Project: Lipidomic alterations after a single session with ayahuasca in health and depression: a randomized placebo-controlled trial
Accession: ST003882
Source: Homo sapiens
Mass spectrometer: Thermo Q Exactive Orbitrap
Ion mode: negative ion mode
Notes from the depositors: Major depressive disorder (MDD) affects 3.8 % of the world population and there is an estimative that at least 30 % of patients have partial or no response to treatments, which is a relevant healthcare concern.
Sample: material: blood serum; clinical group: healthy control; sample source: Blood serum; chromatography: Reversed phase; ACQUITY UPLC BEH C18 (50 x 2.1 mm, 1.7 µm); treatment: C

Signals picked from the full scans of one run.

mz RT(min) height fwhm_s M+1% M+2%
348.902 0.13 1.4e6 7 - -
426.879 0.13 6.1e5 7 26 19
252.915 0.14 8.3e5 5 - -
147.030 0.14 6.9e5 20 - -
169.834 0.18 8.8e5 21 - -
167.837 0.19 8.0e5 22 - -
124.991 0.21 5.4e6 10 - -
141.017 0.21 2.7e6 4 - -
195.906 0.22 6.6e5 15 - -
194.906 0.24 4.2e6 15 - -
134.895 0.25 1.0e6 12 - -
116.929 0.26 1.3e6 14 - -
442.866 0.31 2.0e6 19 28 -
272.883 0.31 1.2e6 19 - -
346.878 0.36 2.1e6 22 21 52
424.856 0.37 7.5e5 16 29 -
412.874 0.38 1.1e6 20 26 44
235.953 0.40 3.2e6 23 - -
295.920 0.44 6.0e5 16 - -
313.931 0.45 7.6e6 18 - -
315.927 0.45 8.4e5 19 - -
391.908 0.47 3.0e6 15 23 16
314.929 0.48 1.3e6 26 - -
469.885 0.50 8.3e5 13 27 20
373.897 0.53 7.4e5 15 - -
355.978 0.55 7.1e5 18 - -
380.032 0.59 7.2e5 18 26 -
468.282 0.60 1.5e6 12 30 7
374.895 0.65 7.3e5 26 - -
146.966 0.69 1.4e7 9 - -
167.932 0.69 2.8e6 10 - -
169.929 0.69 8.2e5 10 - -
119.947 0.70 1.5e6 10 - -
121.944 0.71 5.4e5 10 - -
208.935 0.74 3.7e7 5 - -
210.931 0.74 1.5e7 5 - -
209.934 0.74 3.7e6 5 - -
353.033 0.74 2.6e6 4 19 4
250.982 0.74 1.8e6 7 - -
132.868 0.74 1.8e6 5 - -
